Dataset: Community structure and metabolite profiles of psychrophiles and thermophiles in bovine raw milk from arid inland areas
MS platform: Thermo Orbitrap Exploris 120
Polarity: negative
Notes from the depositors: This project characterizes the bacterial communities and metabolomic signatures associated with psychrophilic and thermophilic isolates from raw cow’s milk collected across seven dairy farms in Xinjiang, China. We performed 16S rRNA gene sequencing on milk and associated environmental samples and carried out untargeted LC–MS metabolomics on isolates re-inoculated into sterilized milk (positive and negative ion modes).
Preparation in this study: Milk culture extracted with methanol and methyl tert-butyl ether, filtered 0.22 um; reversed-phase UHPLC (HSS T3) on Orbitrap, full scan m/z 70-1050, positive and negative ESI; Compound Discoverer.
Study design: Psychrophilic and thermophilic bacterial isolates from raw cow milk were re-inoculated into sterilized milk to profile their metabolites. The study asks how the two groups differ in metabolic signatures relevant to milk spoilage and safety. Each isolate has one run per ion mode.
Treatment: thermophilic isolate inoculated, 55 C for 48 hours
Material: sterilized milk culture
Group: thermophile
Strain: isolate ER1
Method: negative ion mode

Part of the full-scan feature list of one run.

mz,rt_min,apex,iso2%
253.2177,5.20,1.2e4,-
312.9087,5.20,1.1e4,-
336.8988,5.20,1.0e4,-
129.0558,5.20,1.1e5,-
544.9666,5.20,3.0e4,-
907.1718,5.20,3.0e4,-
263.1782,5.20,1.3e4,-
183.1028,5.20,1.1e4,-
376.8572,5.20,1.1e4,-
226.0720,5.20,1.1e4,-
333.2071,5.20,1.1e4,-
192.8565,5.20,1.0e4,-
500.0556,5.21,2.1e4,-
267.0661,5.21,1.4e4,-
309.2074,5.21,1.1e4,-
319.0588,5.21,1.0e4,-
359.2439,5.22,1.3e4,-
437.0881,5.22,1.2e4,-
389.2339,5.22,1.1e4,-
687.3859,5.22,2.6e4,-
130.9987,5.22,1.7e4,-
477.2702,5.22,1.2e4,-
239.9130,5.22,1.2e4,-
373.0071,5.22,1.1e4,-
241.1810,5.23,2.0e4,-
522.0656,5.23,1.4e4,-
325.2021,5.23,1.1e4,-
213.9638,5.23,1.3e4,-
427.0326,5.24,2.3e4,-
843.1586,5.24,1.8e4,-
321.2201,5.24,1.8e4,-
286.9121,5.24,1.3e4,-
337.0156,5.24,1.1e4,-
634.1101,5.24,1.6e4,-
454.0514,5.24,1.5e4,-
197.0220,5.24,1.5e4,-
393.2678,5.24,1.3e4,-
230.9090,5.24,1.3e4,-
192.8565,5.24,1.1e4,-
673.3705,5.25,7.8e4,34
307.1586,5.25,5.3e4,-
571.1137,5.25,2.3e4,-
700.3894,5.25,1.7e4,-
135.0453,5.25,1.3e4,-
206.0208,5.25,1.2e4,-
209.9342,5.25,1.1e4,-
135.0314,5.25,1.1e4,-
561.0237,5.25,1.1e4,-
174.0323,5.25,3.9e4,-
698.1220,5.25,2.0e4,-
143.0503,5.25,1.4e4,-
100.9360,5.25,1.2e4,-
340.9582,5.25,1.1e4,-
394.0594,5.26,1.9e4,-
100.9315,5.26,1.1e4,-
382.1763,5.26,1.1e4,-
635.1267,5.26,5.4e4,-
735.0517,5.26,2.8e4,-
391.2126,5.26,1.5e4,-
119.9471,5.26,1.4e4,-
324.1641,5.26,1.3e4,-
298.2471,5.26,1.3e4,-
410.2056,5.26,1.0e4,-
963.4071,5.27,3.4e4,-
608.3225,5.27,2.5e4,-
229.1810,5.27,2.4e4,-
199.8511,5.27,1.6e4,-
484.0448,5.27,1.1e4,-
572.3461,5.27,5.9e4,-
257.1760,5.27,2.6e4,-
690.2817,5.27,2.3e4,-
618.3517,5.27,1.9e4,-
130.0592,5.27,1.4e4,-
635.3418,5.27,1.3e4,-
464.1053,5.27,1.0e4,-
193.0355,5.28,1.4e4,-
110.0249,5.28,1.2e4,-
183.1027,5.28,1.2e4,-
183.0049,5.28,1.2e4,-
245.0439,5.28,1.1e4,-
258.0233,5.28,1.4e4,-
389.2340,5.28,1.3e4,-
197.0220,5.28,1.3e4,-
785.1757,5.29,4.1e4,-
387.2868,5.29,3.6e4,-
527.1127,5.29,1.6e4,-
429.1961,5.29,1.4e4,-
475.1996,5.29,1.3e4,-
215.0515,5.29,3.1e4,-
971.1844,5.29,1.9e4,-
270.9765,5.29,1.7e4,-
433.1930,5.30,1.5e4,-
193.0507,5.30,1.2e4,-
420.0513,5.30,1.1e4,-
179.0350,5.30,1.1e4,-
737.1590,5.30,7.8e4,-
391.2128,5.30,2.7e4,-
837.0833,5.30,1.9e4,-
274.8912,5.30,1.4e4,-
231.0042,5.30,1.3e4,-
226.0651,5.30,1.2e4,-
277.1447,5.30,1.1e4,-
164.0717,5.30,1.1e4,-
378.0533,5.31,2.6e4,-
214.8328,5.31,1.5e4,-
111.0089,5.31,1.2e4,-
187.1089,5.31,1.0e4,-
297.0474,5.31,1.5e5,-
351.0343,5.31,7.3e4,56
298.0469,5.31,3.3e4,-
315.0581,5.31,2.7e4,-
299.0442,5.31,2.1e4,-
110.0361,5.31,1.1e4,-
193.9108,5.31,1.1e4,-
309.2074,5.31,1.0e4,-
200.9864,5.31,1.0e4,-
466.0571,5.32,1.8e4,-
193.0355,5.32,1.1e4,-
182.0096,5.32,1.1e4,-
153.0194,5.32,4.7e4,-
176.8951,5.32,3.0e4,-
179.9890,5.32,2.4e4,-
142.9291,5.32,1.4e4,-
376.8570,5.32,1.4e4,-
617.1095,5.33,9.4e4,-
355.1873,5.33,5.0e4,-
350.1254,5.33,3.3e4,-
535.0022,5.33,2.8e4,-
727.2533,5.33,2.6e4,-
251.1142,5.33,2.5e4,-
397.0777,5.33,2.3e4,-
314.8959,5.33,2.0e4,-
323.1068,5.33,1.9e4,-
497.0281,5.33,1.9e4,-
223.0400,5.33,1.8e4,-
130.9838,5.33,1.3e4,-
288.0444,5.33,1.3e4,-
846.6787,5.33,1.2e4,-
667.2873,5.33,1.6e5,33
328.1687,5.33,1.3e5,30
625.2399,5.33,9.9e4,25
365.0733,5.33,6.1e4,-
745.2654,5.33,4.0e4,-
333.1356,5.33,3.2e4,-
558.3481,5.33,3.1e4,-
699.2915,5.33,2.5e4,-
907.1708,5.33,2.3e4,-
721.1638,5.33,1.9e4,-
238.8918,5.33,1.9e4,-
553.2013,5.33,1.6e4,-
183.1028,5.33,1.5e4,-
238.0835,5.33,1.5e4,-
337.0158,5.33,1.4e4,-
208.9610,5.33,1.2e4,-
277.1811,5.33,1.1e5,-
433.2809,5.33,2.8e4,-
287.0904,5.33,2.3e4,-
348.9711,5.33,1.9e4,-
213.0257,5.33,1.7e4,-
464.1053,5.33,1.7e4,-
239.9131,5.33,1.6e4,-
239.0674,5.33,1.6e4,-
284.2233,5.33,1.5e4,-
423.2527,5.33,1.5e4,-
166.9987,5.33,1.3e4,-
309.9924,5.33,1.2e4,-
397.2183,5.33,1.1e4,-
294.8313,5.34,8.5e4,-
459.0082,5.34,7.1e4,-
313.2387,5.34,5.4e4,-
275.0414,5.34,5.2e4,-
122.0249,5.34,4.6e4,-
319.0483,5.34,3.7e4,-
235.1215,5.34,2.7e4,-
125.0245,5.34,2.5e4,-
214.8593,5.34,2.1e4,-
461.0074,5.34,2.1e4,-
407.2470,5.34,2.1e4,-
356.0191,5.34,1.7e4,-
355.1112,5.34,1.6e4,-
847.6457,5.34,1.6e4,-
433.1929,5.34,1.5e4,-
593.1041,5.34,1.3e4,-
406.9778,5.34,1.1e4,-
311.2230,5.34,1.3e5,-
294.9824,5.34,4.1e4,-
219.1230,5.34,2.5e4,-
537.9878,5.34,2.3e4,-
159.0300,5.34,2.3e4,-
270.9765,5.34,2.2e4,-
134.0473,5.34,2.2e4,-
230.9863,5.34,2.1e4,-
187.0514,5.34,1.6e4,-
193.0508,5.34,1.4e4,-
365.1404,5.34,1.4e4,-
515.1228,5.34,1.4e4,-
179.0351,5.34,1.4e4,-
355.2237,5.34,1.4e4,-
244.9974,5.34,1.2e4,-
169.0144,5.35,1.7e5,-
